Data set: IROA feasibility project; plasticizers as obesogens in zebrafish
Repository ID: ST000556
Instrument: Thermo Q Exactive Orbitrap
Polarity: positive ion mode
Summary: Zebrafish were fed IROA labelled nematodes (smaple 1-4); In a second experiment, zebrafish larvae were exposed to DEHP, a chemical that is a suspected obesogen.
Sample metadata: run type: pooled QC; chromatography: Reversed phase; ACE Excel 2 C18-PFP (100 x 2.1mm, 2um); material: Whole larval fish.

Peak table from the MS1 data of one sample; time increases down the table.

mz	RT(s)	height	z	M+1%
94.045	36	1.5e5	-	-
154.497	36	1.3e5	-	-
152.906	36	1.3e5	-	-
72.009	36	1.2e5	-	-
312.860	36	1.1e5	-	-
119.482	36	1.1e5	-	-
148.502	36	1.1e5	-	-
73.532	36	1.1e5	-	-
273.954	36	1.1e5	-	-
133.983	36	1.1e5	-	-
115.981	36	1.0e5	-	-
190.002	36	1.0e5	-	-
111.995	36	1.0e5	-	-
173.030	36	9.2e4	-	-
86.026	36	8.7e4	-	-
210.950	36	8.4e4	-	-
126.998	36	8.4e4	-	-
104.523	36	8.4e4	-	-
77.957	36	8.1e4	-	-
128.487	36	8.0e4	-	-
110.477	36	7.7e4	-	-
142.977	36	6.9e4	-	-
250.938	36	6.8e4	-	-
92.024	36	6.6e4	-	-
86.962	36	6.1e4	-	-
234.872	36	4.9e4	-	-
169.982	36	4.3e4	-	-
239.966	36	4.2e4	-	-
163.502	36	3.7e4	-	-
239.938	36	3.6e4	-	-
139.998	36	2.3e5	-	-
88.465	36	2.0e5	-	-
187.986	36	1.9e5	-	-
99.003	36	1.4e5	-	-
147.989	36	1.3e5	-	-
137.497	36	1.3e5	-	-
151.908	36	1.2e5	-	-
80.016	36	1.1e5	-	-
106.539	36	1.0e5	-	-
136.495	36	1.0e5	-	-
87.465	36	8.8e4	-	-
135.994	36	7.4e4	-	-
125.486	36	7.3e4	-	-
83.013	36	4.6e4	-	-
146.001	36	4.3e4	-	-
251.928	36	3.8e4	-	-
225.911	36	3.4e4	-	-
139.963	36	2.3e5	-	-
142.962	36	9.2e4	-	-
95.031	36	5.8e4	-	-
115.481	36	5.7e4	-	-
224.931	36	4.6e4	-	-
174.024	36	3.8e4	-	-
89.025	36	5.1e4	-	-
155.974	36	3.9e4	-	-
267.917	36	3.5e4	-	-
226.891	37	3.5e4	-	-
248.900	37	3.4e4	-	-
177.134	37	3.4e4	-	-
170.973	37	4.1e4	-	-
141.978	37	8.6e4	-	-
146.081	37	9.3e4	-	-
164.105	37	4.2e4	-	-
100.076	37	4.2e4	-	-
158.997	37	3.7e4	-	-
70.065	38	6.6e4	-	-
129.102	38	4.8e4	-	-
217.049	38	4.5e4	-	-
173.997	38	4.3e4	-	-
104.992	38	1.4e5	-	-
201.993	38	9.1e4	-	-
84.081	38	7.2e4	-	-
234.915	38	5.0e4	-	-
253.068	38	3.3e4	-	-
178.000	38	2.1e5	-	-
152.947	38	1.1e5	-	-
185.090	38	8.8e4	-	-
191.098	38	7.3e4	-	-
155.078	38	6.9e4	-	-
135.972	38	6.5e4	-	-
170.956	38	6.4e4	-	-
168.115	38	4.5e4	-	-
113.000	38	3.3e4	-	-
159.129	38	2.7e5	-	-
175.124	38	2.5e5	-	-
204.960	38	2.0e5	-	-
161.087	38	1.4e5	-	-
197.127	38	1.3e5	-	-
239.999	38	1.1e5	-	-
227.138	38	1.1e5	-	-
175.103	38	9.3e4	-	-
279.151	38	7.9e4	-	-
122.079	38	7.8e4	-	-
265.114	38	7.0e4	-	-
272.947	38	6.1e4	-	-
176.108	38	5.6e4	-	-
158.128	38	4.7e4	-	-
138.105	38	4.6e4	-	-
152.120	38	4.4e4	-	-
174.123	38	3.9e4	-	-
295.124	38	3.8e4	-	-
213.101	38	3.6e4	-	-
324.960	38	3.5e4	-	-
243.111	38	3.3e4	-	-
117.009	38	3.2e4	-	-
263.156	39	1.3e5	-	-
249.141	39	1.3e5	-	-
211.143	39	9.4e4	-	-
279.130	39	6.7e4	-	-
144.113	39	5.9e4	-	-
176.964	39	4.8e4	-	-
301.153	39	4.8e4	-	-
248.139	39	4.4e4	-	-
331.165	39	4.2e4	-	-
315.169	39	3.7e4	-	-
153.983	39	3.4e4	-	-
210.977	39	3.2e5	-	-
194.003	39	2.5e5	-	-
177.028	39	1.4e5	-	-
126.015	39	1.3e5	-	-
345.027	39	1.2e5	-	-
350.043	39	1.2e5	-	-
308.986	39	1.2e5	-	-
361.001	39	1.1e5	-	-
507.086	39	9.8e4	-	-
402.055	39	9.5e4	-	-
397.040	39	8.7e4	-	-
262.990	39	8.4e4	-	-
367.018	39	7.3e4	-	-
257.057	39	7.0e4	-	-
136.056	39	6.6e4	-	-
413.014	39	6.3e4	-	-
682.190	39	4.9e4	-	-
558.098	39	4.9e4	-	-
437.094	39	4.8e4	-	-
118.992	39	4.6e4	-	-
262.155	39	4.6e4	-	-
293.097	39	3.9e4	-	-
610.113	39	3.9e4	-	-
714.139	39	3.8e4	-	-
376.974	39	3.4e4	-	-
334.070	39	3.1e5	-	-
423.123	39	3.0e5	1	11
230.042	39	3.0e5	-	-
351.044	39	2.9e5	1	9
439.098	39	2.7e5	1	12
422.122	39	2.3e5	-	-
386.084	39	2.3e5	-	-
256.973	39	2.1e5	-	-
403.058	39	1.9e5	-	-
475.138	39	1.8e5	1	12
438.096	39	1.7e5	-	-
491.109	39	1.6e5	-	-
474.137	39	1.5e5	-	-
527.153	39	1.3e5	-	-
543.126	39	1.2e5	-	-
129.053	39	1.2e5	-	-
542.125	39	1.2e5	-	-
490.109	39	1.1e5	-	-
526.150	39	1.1e5	-	-
455.073	39	1.1e5	-	-
317.094	39	1.1e5	-	-
298.030	39	1.0e5	-	-
595.137	39	1.0e5	-	-
265.082	39	1.0e5	-	-
630.179	39	9.6e4	-	-
315.005	39	9.0e4	-	-
647.155	39	9.0e4	-	-
369.109	39	9.0e4	-	-
631.179	39	8.8e4	-	-
241.084	39	8.7e4	-	-
246.017	39	8.4e4	-	-
109.058	39	8.3e4	-	-
213.068	39	8.1e4	-	-
594.140	39	7.8e4	-	-
152.069	39	7.8e4	-	-
646.149	39	7.8e4	-	-
109.027	39	7.7e4	-	-
454.071	39	7.6e4	-	-
578.164	39	7.5e4	-	-
109.041	39	7.3e4	-	-
333.069	39	7.3e4	-	-
559.101	39	6.7e4	-	-
292.013	39	6.6e4	-	-
421.121	39	6.5e4	-	-
90.066	39	6.4e4	-	-
106.950	39	6.3e4	-	-
611.109	39	6.2e4	-	-
698.168	39	6.1e4	-	-
473.136	39	5.6e4	-	-
344.027	39	5.4e4	-	-
699.164	39	5.4e4	-	-
419.031	39	5.3e4	-	-
281.055	39	5.3e4	-	-
385.083	39	5.2e4	-	-
663.124	39	5.0e4	-	-
525.150	39	4.9e4	-	-
506.085	39	4.8e4	-	-
74.002	39	4.7e4	-	-
141.989	39	4.7e4	-	-
683.192	39	4.7e4	-	-
226.951	39	4.3e4	-	-
255.972	39	4.2e4	-	-
662.127	39	4.2e4	-	-
105.063	39	4.0e4	-	-
181.066	39	3.9e4	-	-
309.071	39	3.9e4	-	-
471.043	39	3.8e4	-	-
645.153	39	3.8e4	-	-
541.120	39	3.7e4	-	-
750.176	39	3.6e4	-	-
629.174	39	3.5e4	-	-
489.108	39	3.5e4	-	-
213.055	39	3.2e4	-	-
293.014	39	2.0e5	-	-
99.055	39	2.0e5	-	-
165.014	39	1.7e5	-	-
137.057	39	1.7e5	-	-
103.019	39	1.0e5	-	-
80.068	39	7.5e4	-	-
95.043	39	7.0e4	-	-
94.048	39	6.2e4	-	-
108.074	39	5.9e4	-	-
449.053	39	4.6e4	-	-
396.041	39	3.6e4	-	-
359.998	39	3.6e4	-	-
465.026	39	3.5e4	-	-
240.084	39	3.5e4	-	-
141.082	39	3.4e4	-	-
272.120	40	1.5e5	-	-
119.061	40	1.0e5	-	-
184.067	40	1.5e5	-	-
220.107	40	1.2e5	-	-
234.122	40	8.2e4	-	-
288.094	40	8.1e4	-	-
286.135	40	6.8e4	-	-
324.134	40	6.7e4	-	-
167.092	40	6.2e4	-	-
219.105	40	3.4e4	-	-
236.080	40	3.4e4	-	-
225.063	40	2.8e5	-	-
253.047	40	1.8e5	-	-
235.091	40	1.6e5	-	-
182.108	40	1.6e5	-	-
259.054	40	8.7e4	-	-
193.973	40	8.5e4	-	-
293.111	40	6.3e4	-	-
117.065	40	6.0e4	-	-
198.082	40	5.7e4	-	-
118.066	40	3.0e5	-	-
208.083	40	2.1e5	-	-
148.998	40	1.1e5	-	-
239.148	40	1.1e5	-	-
192.083	40	1.1e5	-	-
245.130	40	1.1e5	-	-
291.163	40	9.2e4	-	-
198.124	40	6.9e4	-	-
208.056	40	6.8e4	-	-
261.103	40	6.8e4	-	-
246.037	40	5.1e4	-	-
323.074	40	4.9e4	-	-
303.151	40	4.7e4	-	-
240.029	40	4.1e4	-	-
251.064	40	3.6e4	-	-
104.030	40	3.6e4	-	-
110.071	41	2.6e5	-	-
253.148	41	2.3e5	-	-
234.142	41	2.2e5	-	-
203.108	41	1.6e5	-	-
140.020	41	9.6e4	-	-
157.073	41	9.4e4	-	-
395.189	41	8.6e4	-	-
82.047	41	6.7e4	-	-
186.134	41	5.9e4	-	-
252.153	41	5.7e4	-	-
160.506	41	4.5e4	-	-
180.126	41	4.3e4	-	-
249.034	41	3.9e4	-	-
151.983	41	3.9e4	-	-
228.082	41	3.7e4	-	-
206.081	41	1.9e5	-	-
166.017	41	1.7e5	-	-
134.027	41	1.4e5	-	-
378.212	41	1.3e5	-	-
82.537	41	1.2e5	-	-
211.127	41	1.1e5	-	-
310.195	41	1.1e5	-	-
133.544	41	1.0e5	-	-
150.536	41	1.0e5	-	-
151.052	41	1.0e5	-	-
287.032	41	8.5e4	-	-
152.057	41	8.1e4	-	-
142.046	41	7.7e4	-	-
143.051	41	7.1e4	-	-
257.071	41	6.6e4	-	-
183.988	41	5.8e4	-	-
286.025	41	5.8e4	-	-
163.116	41	5.6e4	-	-
191.110	41	5.3e4	-	-
153.555	41	4.3e4	-	-
100.029	41	4.3e4	-	-
120.011	41	4.1e4	-	-
70.065	41	3.8e4	-	-
163.565	41	3.6e4	-	-
169.976	41	3.3e4	-	-
195.967	41	3.2e4	-	-
151.087	41	1.5e5	-	-
131.064	41	1.3e5	-	-
203.129	41	1.2e5	-	-
176.115	41	1.2e5	-	-
121.012	41	1.1e5	-	-
251.075	41	1.0e5	-	-
108.063	41	9.3e4	-	-
235.101	41	7.2e4	-	-
138.038	41	6.8e4	-	-
289.070	41	5.0e4	-	-
318.130	41	4.5e4	-	-
220.130	41	4.3e4	-	-
198.001	41	4.2e4	-	-
270.054	41	4.1e4	-	-
253.072	41	4.0e4	-	-
373.208	41	3.7e4	-	-
277.003	41	3.7e4	-	-
262.139	41	3.5e4	-	-
169.097	41	3.0e5	-	-
133.077	41	2.2e5	1	8
86.065	41	2.0e5	-	-
190.002	41	1.3e5	-	-
113.053	41	1.1e5	-	-
245.055	41	9.9e4	-	-
186.102	41	9.3e4	-	-
115.063	41	9.3e4	-	-
263.012	41	9.0e4	-	-
74.023	41	7.3e4	-	-
126.944	41	7.2e4	-	-
104.075	41	6.2e4	-	-
159.991	41	5.8e4	-	-
80.948	41	4.7e4	-	-
146.061	41	4.3e4	-	-
144.955	41	4.1e4	-	-
150.040	41	3.4e4	-	-
157.942	41	3.3e4	-	-
140.053	42	3.2e5	-	-
197.100	42	1.4e5	-	-
121.072	42	3.6e4	-	-
148.004	42	1.8e5	-	-
233.122	42	1.3e5	-	-
96.063	42	3.6e4	-	-
88.039	42	2.4e5	-	-
217.997	42	8.7e4	-	-
156.026	42	2.7e5	1	6
403.093	42	4.7e4	-	-
129.963	42	3.6e4	-	-
213.018	42	3.4e4	-	-
192.074	43	2.0e5	1	9
171.089	43	1.9e5	-	-
249.094	43	1.7e5	1	11
119.081	43	1.5e5	-	-
312.979	43	4.9e4	-	-
342.006	43	4.5e4	-	-
311.065	43	7.4e4	-	-
350.029	43	6.3e4	-	-
256.985	43	6.0e4	-	-
189.959	43	4.8e4	-	-
330.991	43	4.6e4	-	-
142.918	43	3.7e4	-	-
322.035	43	3.4e4	-	-
81.044	43	3.3e4	-	-
191.013	43	1.4e5	1	24
252.969	43	1.0e5	-	-
115.957	43	9.9e4	-	-
174.007	43	8.9e4	-	-
254.044	43	8.7e4	-	-
284.979	43	6.2e4	-	-
168.961	43	6.1e4	-	-
112.036	43	4.3e4	-	-
306.040	43	4.2e4	-	-
336.048	43	3.9e4	-	-
269.018	43	1.9e5	-	-
142.047	43	1.7e5	-	-
149.940	43	1.2e5	-	-
106.086	43	1.2e5	-	-
163.018	43	8.5e4	-	-
132.984	43	7.4e4	-	-
222.052	43	7.3e4	-	-
304.024	43	4.7e4	-	-
287.028	43	4.6e4	-	-
132.889	43	4.0e4	-	-
154.047	44	1.8e5	-	-
174.953	44	1.6e5	-	-
216.992	44	1.3e5	-	-
204.017	44	1.1e5	-	-
216.017	44	7.8e4	-	-
151.937	44	4.7e4	-	-
173.916	44	4.1e4	-	-
117.955	44	3.4e4	-	-
240.019	44	3.3e4	-	-
74.060	44	2.7e5	1	6
152.082	44	1.6e5	1	10
346.950	44	1.0e5	-	-
